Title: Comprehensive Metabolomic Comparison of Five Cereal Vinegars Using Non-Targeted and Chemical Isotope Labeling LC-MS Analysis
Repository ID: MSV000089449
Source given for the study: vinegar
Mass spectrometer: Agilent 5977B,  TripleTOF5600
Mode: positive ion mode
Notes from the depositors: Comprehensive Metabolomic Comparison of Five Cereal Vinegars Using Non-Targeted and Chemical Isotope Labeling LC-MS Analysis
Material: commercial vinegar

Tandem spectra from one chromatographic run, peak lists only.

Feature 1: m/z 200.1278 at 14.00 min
56.0517=17
65.0419=4
71.9310=6
72.9360=12
84.0823=100
108.0787=8
126.0905=30

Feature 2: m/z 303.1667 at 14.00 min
86.1002=17
118.0686=9
141.0683=11
142.0611=29
143.0730=39
158.0970=67
168.0817=27
171.1100=30
196.0713=10
214.0884=13
227.1319=10
227.1472=10
255.1308=100
303.1653=90

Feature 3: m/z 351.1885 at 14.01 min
139.0356=11
192.0950=4
238.1039=75
259.1272=4
351.1844=100

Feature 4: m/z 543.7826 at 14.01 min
70.0673=43
115.0879=12
136.0727=13
183.1467=10
226.1192=55
261.1241=17
263.1363=100
356.1968=11
358.1732=12
374.2072=9
451.2267=10
453.2057=16
471.2324=11
488.2659=12

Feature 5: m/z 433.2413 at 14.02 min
70.0694=49
86.0979=5
121.0622=6
160.1346=15
165.0599=15
211.1128=9
245.0920=18
263.1374=100
274.1436=20
289.0971=5
297.1015=5
305.0019=21
415.2068=36
415.3219=6

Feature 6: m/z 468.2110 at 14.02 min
55.0598=3
70.0683=6
120.0878=4
249.0825=19
318.0976=7
396.1514=40
468.2178=100

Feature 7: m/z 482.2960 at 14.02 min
70.0655=31
115.0919=24
144.0982=23
144.1116=8
198.1233=41
214.1523=7
226.1150=100
257.1755=20
263.1373=11
339.1933=69
339.2098=49
464.1267=14
464.1768=19
464.2498=10

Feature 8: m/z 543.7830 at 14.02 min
70.0677=39
115.0871=11
136.0798=24
217.1365=10
226.1221=46
263.1383=100
264.1448=14
278.1449=20
374.1985=11
389.1873=19
453.2068=16
471.2352=35
471.2612=9
486.2241=25

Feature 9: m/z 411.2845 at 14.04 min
72.0831=28
168.0761=11
175.0819=14
176.0664=17
218.1067=15
246.1426=13
286.1663=32
340.2245=15
357.2363=12
366.1831=12
375.2525=24
375.2713=16
393.2598=62
411.2871=100

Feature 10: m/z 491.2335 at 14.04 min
70.0681=18
86.0969=9
199.1750=6
217.0674=7
263.1275=4
265.0652=100
380.1874=7

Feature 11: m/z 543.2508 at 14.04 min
70.0673=26
136.0744=35
181.1001=16
199.1143=31
209.0832=21
226.1178=31
263.1392=100
278.1492=57
375.2599=19
452.2204=46
463.1907=42
507.1972=44
525.2603=22
543.2560=59

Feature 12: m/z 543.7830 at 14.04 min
70.0657=25
136.0744=15
198.1187=11
217.1261=9
226.1197=39
233.1260=10
263.1390=100
264.1418=14
278.1487=11
374.2015=22
451.2170=14
451.2365=14
452.2204=9
453.2053=11

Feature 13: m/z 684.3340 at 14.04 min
144.0805=13
171.0928=30
199.0860=5
216.1111=6
245.1129=38
280.1338=3
281.0487=3
310.1225=7
327.1451=60
358.1941=23
440.2260=57
486.2427=3
537.2867=3
684.3322=100

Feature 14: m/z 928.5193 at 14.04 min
360.1850=6
474.7303=4
475.2546=100
476.2065=5
476.2547=80
704.3206=8
704.3558=4
726.3354=5
928.5130=7

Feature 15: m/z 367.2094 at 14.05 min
120.0782=5
137.0556=3
137.0642=8
193.0113=2
294.1544=8
367.2057=100

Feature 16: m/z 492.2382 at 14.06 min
70.0697=41
199.1809=13
228.1881=28
230.1238=14
253.0620=15
265.0564=50
265.0724=87
266.0704=100
419.1918=13
446.1902=26
474.2984=27
492.2318=37

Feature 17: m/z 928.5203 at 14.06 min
314.1967=8
315.1881=8
355.1544=14
475.2508=100
476.2453=76
476.2685=29
704.3146=40
704.3591=28
781.3598=12
782.4174=21
823.4171=9
910.4492=13
910.9815=13
928.5159=15

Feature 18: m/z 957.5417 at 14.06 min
149.0778=4
244.1119=5
265.0695=5
295.1536=10
312.2379=5
453.2577=2
504.2820=3
505.2998=7
575.2697=4
575.2887=21
745.3689=8
790.4733=2
790.5109=8
957.5300=100

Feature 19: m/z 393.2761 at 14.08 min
70.0683=68
91.0601=31
149.0156=33
150.0320=50
160.0737=27
173.1311=21
215.0996=32
328.1945=44
328.2337=39
346.2377=61
357.2448=56
358.2181=93
375.2745=100
393.2703=92

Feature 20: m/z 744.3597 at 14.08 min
86.0976=8
240.1033=19
245.1103=100
263.1418=19
325.1689=18
353.1822=50
368.1584=11
369.1577=32
392.1841=10
454.2483=13
472.2507=10
482.2444=29
500.2544=19
744.3563=46

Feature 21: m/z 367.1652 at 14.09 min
130.0724=9
137.0619=59
143.0774=40
250.0882=26
279.1680=42
294.1410=43
294.1555=100
349.2377=16
350.1357=62

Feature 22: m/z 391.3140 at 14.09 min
121.0303=4
149.0225=100
167.0302=6
373.3202=5

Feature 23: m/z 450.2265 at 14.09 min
69.0726=5
72.0810=14
86.0978=10
98.0978=9
120.0881=6
144.1011=100
168.0576=5
168.0733=7
249.1295=22
257.1845=17
279.0949=9
285.1782=11
355.1504=14
450.2208=31

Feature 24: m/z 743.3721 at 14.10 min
101.0792=7
173.0411=18
190.0629=19
235.1022=69
240.0978=27
263.1375=39
266.1274=11
368.1408=20
368.1610=100
453.2292=15
453.2668=22
481.2351=42
481.2480=34
725.3375=75

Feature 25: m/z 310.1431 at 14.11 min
140.0607=5
167.0727=53
168.0821=9
194.0764=7
196.0740=100
310.1437=82

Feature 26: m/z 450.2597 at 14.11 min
72.0826=8
76.0430=10
98.1055=8
137.0632=12
144.1025=100
150.0506=13
194.1226=11
219.1038=35
249.1207=8
257.1892=75
285.1835=9
291.1704=22
432.2139=38
450.2622=39

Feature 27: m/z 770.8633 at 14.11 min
70.0668=8
129.0660=11
240.0979=15
245.0964=6
263.1419=43
342.1720=32
360.1913=100
361.2075=11
575.3134=18
581.3153=5
685.3479=20
770.8691=16

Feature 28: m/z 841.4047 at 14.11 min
120.0796=5
198.1243=5
226.1168=43
244.1323=14
245.1131=22
373.1902=10
453.1908=7
470.2285=52
486.2660=5
495.2596=6
597.3033=24
597.3273=7
617.3049=8
841.4056=100

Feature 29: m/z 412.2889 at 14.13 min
72.0831=32
120.0765=55
126.0931=28
136.0714=22
144.0974=45
147.0727=92
154.0846=47
182.0648=34
216.1507=19
251.0733=80
341.2269=23
394.1530=50
394.2440=75
394.2959=100

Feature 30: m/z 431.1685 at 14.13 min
86.0995=51
212.1319=20
288.1965=93
377.1662=27
431.1696=100

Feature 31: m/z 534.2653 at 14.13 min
70.0672=73
101.0707=28
147.0753=41
197.1285=59
244.1266=96
245.1022=35
245.1239=57
246.1192=26
263.1350=100
336.1753=62
353.1766=47
354.1868=32
471.2314=97
534.2657=78

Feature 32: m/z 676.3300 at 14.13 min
70.0664=10
110.0683=4
166.0557=5
235.1136=24
273.1443=13
285.1064=10
285.1206=10
381.1839=100
424.2182=49
612.2457=19

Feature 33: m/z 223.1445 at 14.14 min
73.0478=5
75.0269=7
115.0020=8
118.9987=9
132.9245=4
133.0152=12
160.9519=7
162.9695=17
164.9838=15
175.9754=7
189.0229=9
190.9996=100
207.0305=90
209.0137=5

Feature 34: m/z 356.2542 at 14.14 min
70.0672=51
79.0582=5
86.0926=5
146.1185=5
161.0977=20
169.0545=5
208.0705=6
211.1455=6
242.1206=6
243.1684=100
278.0927=6

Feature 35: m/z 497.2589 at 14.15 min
70.0656=40
86.0979=5
144.0996=53
176.0943=24
197.1298=41
237.0777=14
273.1345=100
453.2460=6
479.1473=6

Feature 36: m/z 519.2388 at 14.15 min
70.0644=4
147.0634=9
223.0732=3
240.0958=11
248.1293=3
281.0506=9
295.1659=3
519.2377=100

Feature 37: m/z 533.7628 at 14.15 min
70.0675=30
120.0766=17
147.0774=37
197.1255=51
198.1331=33
209.0952=45
217.1287=28
226.1228=27
227.1013=27
244.1287=90
245.1178=100
353.1914=36
356.1406=44
470.1962=22

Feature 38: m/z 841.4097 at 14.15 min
226.1173=25
244.1277=35
245.1125=22
373.1828=11
452.2209=5
453.1874=9
470.2216=70
486.2687=5
495.2642=6
597.2742=9
597.3052=23
598.2787=5
617.2847=16
841.4094=100

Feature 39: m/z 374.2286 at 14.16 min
72.0833=24
86.0966=37
88.0408=15
127.0871=14
128.0733=8
134.0171=7
142.0836=22
160.1226=9
160.1349=46
169.0918=16
187.1053=100
215.1032=36
253.9608=20
269.9940=10

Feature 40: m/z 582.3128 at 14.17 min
86.0978=16
116.0691=7
199.1795=16
279.0926=8
326.1762=17
338.1280=6
354.1444=9
354.1585=42
354.1734=33
439.2507=18
439.2666=30
467.2535=100
564.2338=8

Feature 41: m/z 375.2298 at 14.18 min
72.0845=14
116.0658=9
127.0823=15
141.0713=10
160.1398=14
188.1105=45
223.1531=12
269.0026=13
269.9954=18
304.2801=9
322.2641=27
322.2983=34
339.3029=72
357.3123=100

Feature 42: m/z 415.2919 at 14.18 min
75.0588=7
81.0300=14
86.0966=100
137.0565=9
171.1102=20
284.2000=26
301.9925=13
379.2990=22
397.3082=79

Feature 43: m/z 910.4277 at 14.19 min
70.0648=11
245.1062=21
360.1775=25
466.1843=29
676.3013=46
676.3166=80
676.3420=46
763.3488=12
910.4406=100

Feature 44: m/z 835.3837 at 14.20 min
240.1003=19
241.0777=11
244.1287=31
245.1231=27
263.1378=32
343.1657=18
360.1915=100
361.1930=19
361.2094=28
368.1543=38
369.1519=38
814.3527=21
815.3829=42
835.3886=53

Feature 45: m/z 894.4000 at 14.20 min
279.1349=73
280.1251=28
442.1804=9
470.2062=14
598.2425=11
686.3052=12
687.3538=9
697.3334=12
720.2840=24
720.3130=15
721.3127=12
823.3575=22
824.3405=9
894.4133=100

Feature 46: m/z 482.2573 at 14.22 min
70.0681=25
166.0794=7
200.1331=14
209.0906=40
257.1533=24
274.1775=25
464.1830=22
465.2204=44
482.2516=100

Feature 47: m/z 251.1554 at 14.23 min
142.0634=12
144.0800=10
167.0670=4
168.0873=9
170.0981=9
179.0857=4
194.0961=6
209.1076=6
218.0941=4
221.1069=4
234.1332=5
235.1088=3
236.1327=4
251.1558=100

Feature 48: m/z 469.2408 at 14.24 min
70.0694=100
120.0817=57
130.0528=51
147.0702=57
181.1019=38
183.1467=57
209.0896=61
211.1373=41
244.1240=44
244.1377=37
253.0778=22
261.1494=23
297.1124=32
339.1929=78

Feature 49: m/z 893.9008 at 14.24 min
70.0684=4
182.0821=5
226.1177=5
227.0896=8
279.1367=100
389.1756=27
390.1652=7
686.2949=13
720.3029=5
720.3503=18
823.3613=5
823.3978=15
824.3337=15

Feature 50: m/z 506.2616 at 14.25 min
86.0980=31
143.1196=30
171.1111=45
228.1199=8
228.1347=50
296.1789=12
313.2209=100
313.2451=9
341.2215=41
393.1941=10
462.2693=15
488.2485=23
488.2690=28
506.2653=29

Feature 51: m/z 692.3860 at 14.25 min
70.0704=2
120.0795=1
137.0597=3
155.0798=3
213.1191=4
245.0940=3
283.1327=4
323.1514=1
341.1664=3
342.1479=1
342.1732=4
360.1547=2
392.2264=3
692.3923=100

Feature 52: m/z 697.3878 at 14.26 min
186.0855=53
187.0755=8
285.1575=28
297.1178=13
297.1512=6
396.1833=45
453.1922=46
453.2203=38
525.2022=17
538.2991=22
566.2910=100
657.3215=19
679.3721=19
697.3865=39

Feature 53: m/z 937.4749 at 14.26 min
183.1504=7
339.1983=24
354.1699=8
453.2065=13
486.2734=12
538.2973=18
566.2979=44
582.3254=13
583.3280=9
694.3182=13
694.3572=78
729.3906=12
919.4671=7
937.4680=100

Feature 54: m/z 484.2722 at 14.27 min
84.0425=5
86.1014=8
101.0706=12
120.0873=6
151.0388=11
197.1281=45
325.1688=5
353.1755=100
449.2196=18

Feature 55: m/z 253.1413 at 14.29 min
79.0580=8
81.0728=11
91.0588=15
97.0272=6
105.0751=7
131.0899=11
178.0539=8
180.0784=17
193.8983=13
205.0714=59
206.0855=78
207.0865=44
235.0874=100

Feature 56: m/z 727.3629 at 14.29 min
166.0602=2
235.1195=13
251.1472=3
269.1535=5
269.1704=3
279.1479=7
353.0856=23
366.2051=6
397.1216=5
499.0918=4
663.2706=2
665.2092=6
718.9026=10
727.3687=100

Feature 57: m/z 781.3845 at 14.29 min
183.1477=12
205.0916=4
268.1572=15
314.1467=4
332.1663=4
415.2274=9
445.2369=5
547.2672=14
547.2910=24
649.3014=10
649.3443=7
763.1985=10
763.3360=7
781.3846=100

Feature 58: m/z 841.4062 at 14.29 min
217.1340=24
227.1004=18
244.1270=100
337.1451=8
470.2248=18
488.2549=11
495.2544=14
570.2988=13
598.2543=11
598.2825=10
598.3130=11
617.2849=9
823.1931=11
841.3995=68

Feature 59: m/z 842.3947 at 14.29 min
120.0801=12
233.1662=12
243.1272=23
244.1307=20
245.1121=36
261.1587=18
328.1625=12
441.2364=15
441.2573=13
469.2304=19
469.2530=14
570.2908=14
598.2830=97
842.3994=100

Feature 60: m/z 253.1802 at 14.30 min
67.0558=11
91.0526=8
143.0875=13
148.9123=13
151.1170=10
179.0629=7
205.0748=83
206.0803=100
207.0968=42
235.0772=21
235.0902=74

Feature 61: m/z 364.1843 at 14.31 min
69.0733=22
81.0684=28
86.0948=71
110.0708=59
125.0979=39
147.0968=32
185.1663=65
235.1201=47
247.0977=62
269.1508=21
269.1659=65
293.2126=37
293.2269=22
364.1860=100

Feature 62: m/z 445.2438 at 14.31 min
86.0975=80
146.0580=12
158.0513=11
158.0639=20
174.0582=26
175.0864=15
199.1791=100
202.0459=30
227.1734=57
248.0691=41
288.1673=17
311.1399=12
332.1650=27
341.0124=24

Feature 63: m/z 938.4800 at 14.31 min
330.2202=42
339.2080=33
425.2222=33
487.2846=37
539.3086=62
567.2761=34
567.3025=70
583.3279=56
694.3414=37
694.3674=68
695.2963=42
695.3408=49
695.3740=100
938.4866=73

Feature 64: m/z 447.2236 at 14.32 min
84.0490=12
86.0926=22
103.0530=15
120.0813=100
149.0200=12
165.0634=17
189.0856=18
197.1308=14
204.0674=19
223.1100=85
285.0906=22
288.1968=23
374.1087=19
429.2209=28

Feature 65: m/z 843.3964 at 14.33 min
233.1696=9
245.1133=40
299.0788=9
328.1624=9
329.1653=9
441.2469=13
442.2469=35
469.1387=8
469.2320=11
598.2702=15
598.3013=15
599.2759=30
599.3005=68
843.3864=100

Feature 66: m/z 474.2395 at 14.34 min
70.0672=100
116.0693=46
211.1372=42
212.1471=63
215.1355=45
217.1306=32
218.1325=53
229.1548=33
230.1537=65
245.1279=62
246.1239=98
264.1443=44
359.2180=27
474.2340=90

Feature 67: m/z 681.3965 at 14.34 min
70.0668=29
83.0530=13
183.1566=56
247.1487=44
263.1349=11
423.2093=100
435.2788=29
436.2761=44
457.2916=59
534.3358=48
535.3270=48

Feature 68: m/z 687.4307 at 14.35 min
73.0678=42
147.0987=100
147.1081=30
185.1022=25
197.1336=34
245.1095=48
245.1231=29
326.1966=77
330.1452=33
343.1603=23
365.2129=47
669.3908=95
670.4266=79
670.4522=32

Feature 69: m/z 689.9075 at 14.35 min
73.0639=5
147.0981=31
147.1073=7
213.1299=8
335.1661=15
354.1685=11
360.1889=18
527.2841=9
681.3813=100

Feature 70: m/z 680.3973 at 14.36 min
183.1494=51
244.1297=14
246.1449=17
282.2195=15
322.1760=27
338.1397=24
424.2244=38
435.2706=41
452.2161=32
456.2817=55
473.5232=14
534.3252=100
565.3006=31
567.2283=21

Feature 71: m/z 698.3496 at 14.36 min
158.0967=11
168.0800=4
185.1059=21
196.0750=4
212.1027=4
230.1292=7
245.1123=30
280.1279=5
313.1654=4
324.1344=4
341.1600=47
358.1958=12
454.2411=59
698.3477=100

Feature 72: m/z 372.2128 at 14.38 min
73.0485=38
86.0975=17
160.1327=16
249.9934=13
250.9567=11
250.9738=16
251.9714=30
266.0124=16
266.9935=32
267.0081=11
267.9987=100
282.0405=19
356.0606=31
356.0834=24

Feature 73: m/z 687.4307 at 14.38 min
70.0684=19
131.0730=37
147.0998=92
203.1294=20
227.1055=28
245.1142=100
246.1165=43
247.1133=43
328.1265=62
329.1542=33
446.2232=19
670.3021=48
670.3776=53
670.4154=59

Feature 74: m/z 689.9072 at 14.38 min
55.0575=15
73.0689=32
147.1041=100
240.1001=43
258.1023=33
259.1577=33
335.1903=13
360.1826=98
369.1422=53
514.2538=31
537.3124=64
555.2856=65
594.2295=33
681.4170=90

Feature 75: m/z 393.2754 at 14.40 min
67.0523=12
120.0796=16
131.0847=14
149.0242=22
150.0277=18
151.0242=7
151.0363=7
164.0694=8
211.1157=13
218.1183=26
358.2369=42
375.2756=72
376.2462=17
393.2785=100

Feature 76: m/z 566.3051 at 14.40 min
70.0641=22
155.0778=49
166.0815=13
166.0930=17
195.0665=18
209.0742=10
209.0946=76
212.1021=39
244.1075=21
338.1078=36
357.1746=25
407.1896=100
548.2477=31

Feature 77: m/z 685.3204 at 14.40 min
70.0681=4
144.0798=9
171.0908=22
183.1547=4
199.0882=4
245.1145=62
300.1308=6
328.1256=31
341.0246=7
358.1933=15
429.0840=4
441.2142=18
667.1743=3
685.3225=100

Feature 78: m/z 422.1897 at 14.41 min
70.0649=9
121.0619=8
139.0362=4
178.0458=24
227.0713=11
238.1064=8
263.0592=20
290.1464=9
291.1206=23
291.1412=21
309.1444=31
323.1805=6
386.1167=7
404.2151=100

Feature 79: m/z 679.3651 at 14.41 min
73.0696=29
183.1467=75
338.1454=44
423.1931=27
423.2289=33
447.1656=22
451.2101=95
451.2357=45
508.1718=24
536.3377=43
564.2773=38
564.3083=81
670.9141=21
679.3558=100

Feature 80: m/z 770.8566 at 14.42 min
217.1300=9
235.1064=8
240.0930=6
263.1411=21
314.1829=9
337.1476=7
360.1958=100
368.1610=13
539.2723=12
682.3141=21
685.3477=12
686.3277=22
702.3415=7
710.2985=10

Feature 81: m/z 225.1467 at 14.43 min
51.0303=4
69.0396=8
77.0376=5
79.0545=5
87.0045=6
91.0564=6
109.0595=6
119.0012=4
123.0768=11
139.0490=7
182.0832=8
192.9949=92
207.0358=6
209.0288=100

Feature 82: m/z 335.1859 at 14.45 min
91.0555=45
133.0995=54
145.0988=53
149.0991=57
159.0745=59
192.0995=57
204.0803=67
223.1488=52
231.0967=93
242.0799=100
246.0782=55
271.0796=58
271.1676=39
287.1720=50

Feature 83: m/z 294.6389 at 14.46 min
70.0672=62
84.0433=28
103.0540=29
104.0586=33
120.0772=62
121.0815=82
136.0073=75
138.0203=51
154.0161=35
154.0551=31
169.0657=38
188.0675=100
239.1211=28
266.1162=50

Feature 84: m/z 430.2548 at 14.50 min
86.0998=38
99.0429=22
140.0659=26
150.0515=95
168.0696=29
209.0610=54
223.0542=11
223.0732=11
237.1212=34
265.0248=36
273.1409=12
281.1429=12
331.1281=40
430.2535=100

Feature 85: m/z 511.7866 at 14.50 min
70.0685=67
169.1328=50
197.1295=60
211.1332=12
226.1235=58
263.1312=76
263.1522=21
294.1920=22
310.2121=15
310.2282=22
354.1797=100
360.1633=28
360.1823=40
360.2036=60

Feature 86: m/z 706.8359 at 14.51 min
195.1144=11
263.1422=37
264.1428=11
314.1828=12
360.1903=100
361.1948=39
411.2007=7
412.2029=9
429.2199=16
446.2381=7
557.2597=14
581.2728=8
703.3275=32
706.8289=22

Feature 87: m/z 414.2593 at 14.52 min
70.0687=71
86.0994=93
98.0604=23
99.0520=31
174.0971=76
184.1282=63
190.0658=32
212.1172=51
227.0246=23
278.1137=26
361.2549=88
370.2097=45
396.2572=62
396.2948=100

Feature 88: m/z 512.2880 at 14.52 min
70.0638=17
72.0830=11
257.1191=63
283.1862=67
302.0979=46
360.1929=100
361.1985=75
477.3199=86

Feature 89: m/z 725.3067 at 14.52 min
315.0804=2
397.1680=3
405.1957=5
412.1840=4
454.1370=3
472.2384=5
481.1958=7
523.3569=6
605.7577=8
605.7768=5
636.3089=5
703.2748=7
722.9885=3
725.3081=100

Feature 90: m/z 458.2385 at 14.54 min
144.0855=71
158.0947=100
168.0776=66
170.0546=39
185.1083=76
196.0709=25
238.1270=51
246.1449=43
256.1226=39
281.1051=56
284.1160=33
301.1545=42
327.1559=60
441.2188=38

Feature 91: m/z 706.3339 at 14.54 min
263.1400=42
292.1273=12
332.1627=11
342.1899=13
360.1906=100
411.2044=9
470.2444=12
553.2657=9
557.2570=15
557.2812=20
581.2877=10
588.2759=9
685.3301=18
706.3411=32
